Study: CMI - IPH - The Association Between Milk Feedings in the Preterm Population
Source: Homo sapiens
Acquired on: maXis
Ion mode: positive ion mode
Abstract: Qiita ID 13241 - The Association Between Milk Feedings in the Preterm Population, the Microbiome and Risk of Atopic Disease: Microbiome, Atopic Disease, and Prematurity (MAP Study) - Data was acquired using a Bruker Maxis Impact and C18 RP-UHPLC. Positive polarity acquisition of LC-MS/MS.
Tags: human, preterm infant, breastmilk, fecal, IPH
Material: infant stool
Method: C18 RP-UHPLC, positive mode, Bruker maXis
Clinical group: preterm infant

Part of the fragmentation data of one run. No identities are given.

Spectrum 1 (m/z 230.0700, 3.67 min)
216.028:27 215.022:174 202.014:36 198.016:21 197.011:220 184.004:37 181.098:19 180.008:22 179.003:223 165.995:49 163.026:44 160.991:168 150.063:58 149.060:468 147.982:22 145.017:37 119.000:18 106.037:41 105.034:999 100.990:24 95.049:54 77.039:66

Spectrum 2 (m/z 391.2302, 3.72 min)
391.231:999 389.242:81 233.075:60 229.075:55 195.090:54 193.086:53 191.059:102 149.026:67

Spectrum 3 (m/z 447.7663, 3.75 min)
277.101:225 251.077:235 233.078:368 215.021:195 177.111:401 174.071:338 144.079:310 133.087:999 89.061:228

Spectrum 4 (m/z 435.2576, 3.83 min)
435.258:999 433.238:52 385.051:110 367.044:50 311.077:63 179.001:63 131.002:67

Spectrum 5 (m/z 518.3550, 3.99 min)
466.209:311 337.103:538 201.040:326 157.015:406 139.008:501 133.086:999 131.002:359 89.060:695

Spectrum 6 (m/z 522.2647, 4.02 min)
522.265:999 519.320:28 472.755:30 472.253:49 365.145:32 337.108:57 277.101:30 251.083:40 247.097:37 246.094:34 237.111:30 224.081:37 221.139:32 199.091:36 196.086:65 189.044:36 177.112:45 174.072:48 166.092:27 149.059:26 145.050:277 144.078:37 137.057:25 133.087:100 99.046:90 89.060:40

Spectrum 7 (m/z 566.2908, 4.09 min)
566.292:999 516.784:38 516.289:61 483.248:16 435.220:17 399.075:15 338.104:22 337.104:111 328.168:16 277.099:16 268.104:29 246.091:16 224.081:22 210.119:15 189.074:30 179.069:19 177.111:38 174.073:22 166.089:52 165.054:25 161.064:15 145.049:147 144.077:60 133.085:48 123.041:15 99.044:29 97.067:15 89.060:52

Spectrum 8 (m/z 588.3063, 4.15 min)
588.304:999 558.010:97 538.793:46 525.285:45 391.162:67 337.105:85 303.108:78 247.089:53 233.101:54 210.082:47 177.112:100 174.073:55 169.087:44 161.065:43 146.050:54 145.049:215 134.091:59 133.085:188 124.083:68 113.058:55 102.067:142 89.060:158

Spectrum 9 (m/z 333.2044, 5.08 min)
333.203:78 165.054:706 157.018:105 150.064:146 149.061:999 139.007:52 125.098:43 122.034:51 121.029:931 106.038:43 105.034:429

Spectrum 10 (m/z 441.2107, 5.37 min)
439.337:62 438.333:55 421.320:106 420.321:332 375.325:32 374.315:45 311.153:29 251.125:39 237.107:29 189.043:26 181.088:25 179.071:22 175.031:29 157.079:118 157.016:28 156.077:999 137.057:34 125.097:23 123.081:36 123.041:86 111.075:56 110.072:848 95.084:22 95.062:25 83.061:72

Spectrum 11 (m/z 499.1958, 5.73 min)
499.196:999 497.284:101 497.180:284 437.252:139 377.226:63 377.157:65 317.207:52 290.109:65 289.107:192 253.103:57 235.134:50 233.081:293 209.117:64 209.078:59 195.095:70 181.085:99 157.020:107 149.059:66 147.116:50 141.091:51 137.056:134 123.042:73 109.064:74

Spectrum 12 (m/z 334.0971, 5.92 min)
285.066:22 267.055:22 249.045:12 216.028:12 215.023:134 198.016:12 197.013:128 179.002:105 160.992:100 150.064:89 149.060:999 106.037:37 105.034:557 77.039:15
